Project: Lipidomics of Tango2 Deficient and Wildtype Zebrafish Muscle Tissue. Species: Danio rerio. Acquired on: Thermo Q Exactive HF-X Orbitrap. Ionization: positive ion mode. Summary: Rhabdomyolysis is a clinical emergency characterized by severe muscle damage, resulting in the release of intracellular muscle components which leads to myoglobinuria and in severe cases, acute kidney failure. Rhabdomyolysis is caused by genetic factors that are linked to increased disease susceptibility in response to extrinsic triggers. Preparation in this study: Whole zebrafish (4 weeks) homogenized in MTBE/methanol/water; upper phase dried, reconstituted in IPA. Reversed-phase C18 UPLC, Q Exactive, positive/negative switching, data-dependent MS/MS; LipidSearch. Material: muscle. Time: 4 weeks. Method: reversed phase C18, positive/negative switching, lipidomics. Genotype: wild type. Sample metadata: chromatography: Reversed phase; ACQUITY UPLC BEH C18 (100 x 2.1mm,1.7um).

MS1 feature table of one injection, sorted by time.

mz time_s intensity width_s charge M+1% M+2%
905.7576 898 8.7e7 16 1 68 -
950.8181 900 5.5e8 8 1 66 -
605.5507 900 5.2e8 8 1 42 -
573.4882 900 3.4e8 8 1 41 -
857.7597 900 1.7e8 13 - - -
976.8344 900 1.2e8 12 1 76 -
579.5351 901 3.6e8 8 1 41 9
909.7896 902 7.3e7 20 - - -
862.7867 904 1.9e9 12 1 60 19
836.7710 904 1.0e9 11 1 57 18
563.5038 904 5.9e8 12 1 39 -
589.5195 904 5.3e8 12 1 42 -
978.8486 904 1.7e8 12 1 61 25
888.8024 905 2.1e9 11 1 63 21
591.5351 905 2.9e8 12 1 42 -
537.4882 905 2.6e8 12 1 38 7
810.7552 905 2.2e8 11 1 58 16
952.8327 906 5.7e8 11 1 74 34
565.5197 906 2.5e8 11 1 42 9
938.8182 906 1.8e8 11 1 66 -
587.5038 906 1.2e8 9 1 39 -
593.5506 906 9.5e7 9 1 45 8
893.7574 906 8.1e7 9 1 75 -
871.7751 906 7.5e7 11 - - -
935.8062 906 6.5e7 11 - - -
914.8181 909 6.0e8 11 1 63 22
964.8339 909 8.6e7 11 1 78 -
615.5351 909 8.4e7 12 1 46 -
940.8327 910 1.8e8 9 1 61 26
907.7727 912 9.9e7 19 1 67 -
603.5351 913 2.4e9 11 1 44 -
881.7576 913 1.2e8 13 1 59 -
876.8025 914 5.3e9 11 1 61 19
859.7749 914 6.7e7 9 - - -
850.7868 916 3.5e9 7 1 58 18
902.8179 916 3.4e9 13 1 63 21
577.5195 916 3.2e9 9 1 41 -
629.5509 916 1.5e8 16 1 51 -
551.5038 917 1.3e9 8 1 39 7
885.7908 917 7.3e7 17 - - -
855.7427 917 6.8e7 15 1 66 -
824.7709 918 8.6e8 7 1 59 18
928.8334 921 9.4e8 12 1 64 25
978.8496 922 2.2e8 9 1 71 -
633.5820 922 1.1e8 9 1 48 -
565.5194 924 6.9e8 13 1 40 8
838.7865 924 6.7e8 12 - - -
607.5661 924 1.7e8 8 1 44 10
563.5038 924 1.4e8 13 1 36 -
840.7931 924 1.2e8 12 1 20 -
537.4882 924 8.1e7 13 1 37 9
719.6342 924 7.1e7 8 1 57 14
890.8180 925 1.9e9 13 1 61 20
954.8487 925 5.0e8 16 1 63 -
1004.8649 925 1.3e8 11 1 75 -
591.5350 926 8.8e8 15 1 43 -
589.5194 926 1.5e8 13 - - -
895.7729 926 8.5e7 13 - - -
864.8023 928 1.7e9 12 1 58 19
869.7575 928 8.5e7 13 1 72 32
839.7899 929 3.8e8 12 - - -
980.8639 929 2.0e8 15 1 67 -
916.8336 930 7.0e8 12 1 67 25
617.5507 930 2.1e8 12 1 44 -
593.5481 930 1.6e8 13 1 42 9
619.5660 930 9.2e7 11 1 40 -
896.7739 930 7.9e7 15 - - -
942.8490 933 4.9e8 8 1 68 23
369.3517 933 1.2e8 7 1 29 -
992.8645 934 1.4e8 9 1 71 -
631.5663 936 3.6e8 11 1 45 -
968.8639 936 1.1e8 13 1 66 -
966.8490 936 9.8e7 17 1 66 -
930.8492 937 8.1e8 19 1 66 25
904.8336 938 3.7e9 9 1 63 21
605.5505 938 2.1e9 9 1 43 -
909.7888 938 1.6e8 11 1 68 -
878.8179 940 3.5e9 9 1 62 20
579.5348 941 1.4e9 8 1 40 9
883.7730 941 1.6e8 9 1 60 -
633.5814 941 1.5e8 11 1 48 -
852.8022 942 1.4e9 8 1 60 18
607.5620 942 2.6e8 11 1 39 10
552.5071 942 1.7e8 8 1 20 -
1032.8967 944 8.2e7 13 1 72 -
956.8652 945 9.9e8 9 1 70 25
939.8384 945 6.6e7 8 1 70 27
1006.8810 947 2.8e8 9 1 71 -
591.5352 947 2.2e8 15 - - -
657.5821 947 1.8e8 8 1 47 -
661.6134 947 1.6e8 8 1 48 9
599.5038 947 1.2e8 11 1 45 -
635.5978 948 1.1e8 8 1 43 12
573.4882 948 7.4e7 9 1 46 -
866.8181 949 5.1e8 13 1 60 20
982.8799 949 2.6e8 15 1 66 -
565.5196 949 2.0e8 13 1 39 9
918.8495 951 6.5e8 13 1 64 24
892.8338 952 9.8e8 13 1 63 22
619.5665 952 2.1e8 11 1 44 -
592.5387 952 9.1e7 15 - - -
897.7875 952 7.7e7 13 - - -
593.5508 953 3.1e8 13 1 40 9
647.5975 953 8.7e7 9 1 44 -
944.8651 954 4.8e8 13 1 65 23
645.5822 954 1.2e8 9 1 47 -
621.5818 954 1.1e8 8 1 45 9
970.8807 957 2.8e8 9 1 68 25
1020.8966 960 9.5e7 9 1 71 38
994.8808 961 1.2e8 12 1 76 -
685.6132 963 7.0e7 19 1 47 -
932.8651 964 1.2e9 12 1 68 23
633.5820 964 4.7e8 9 1 46 -
659.5977 964 2.1e8 13 1 48 -
937.8198 964 8.1e7 12 1 67 -
906.8494 965 1.8e9 8 1 64 21
958.8808 965 7.1e8 16 1 68 26
605.5507 965 6.5e8 8 1 44 -
911.8043 965 1.4e8 8 1 61 19
607.5661 967 5.5e8 8 1 42 10
661.6129 967 1.7e8 11 1 47 -
880.8336 968 9.2e8 8 1 61 19
579.5350 968 5.2e8 8 1 42 9
635.5967 968 1.8e8 8 1 43 9
885.7891 968 6.7e7 7 1 66 23
1191.1220 969 6.6e7 11 1 85 38
984.8963 971 3.9e8 16 1 69 25
1034.9124 972 1.1e8 8 1 72 -
1008.8968 975 1.3e8 8 1 75 -
663.6287 975 7.2e7 9 1 50 11
647.5980 979 1.9e8 9 1 46 -
920.8655 980 5.9e8 8 1 64 22
946.8811 980 4.2e8 13 1 64 23
972.8968 980 2.2e8 13 1 68 27
621.5824 980 2.1e8 8 1 45 11
894.8497 981 3.0e8 8 1 63 19
649.6129 981 8.1e7 9 1 45 10
687.6292 988 9.5e7 16 1 50 -
960.8967 991 6.9e8 13 1 69 25
661.6135 992 3.7e8 11 1 47 -
934.8810 993 8.5e8 9 1 66 22
986.9122 993 2.4e8 15 1 70 28
939.8360 993 7.6e7 9 1 67 23
635.5978 995 3.4e8 8 1 45 10
908.8653 996 4.5e8 7 1 62 21
607.5666 996 1.2e8 8 1 44 10
663.6263 996 9.7e7 11 1 42 9
1012.9276 997 6.5e7 20 1 68 -
974.9125 1005 1.5e8 13 1 71 27
675.6293 1007 8.2e7 9 1 47 -
948.8969 1008 3.1e8 11 1 67 23
922.8810 1009 1.9e8 8 1 65 21
649.6137 1009 1.2e8 9 1 46 11
988.9282 1020 1.8e8 12 1 69 28
689.6448 1021 9.6e7 11 1 49 -
962.9124 1023 3.7e8 8 1 67 25
663.6291 1024 1.5e8 8 1 47 10
936.8967 1025 2.2e8 8 1 63 22
976.9282 1039 7.1e7 11 1 68 25
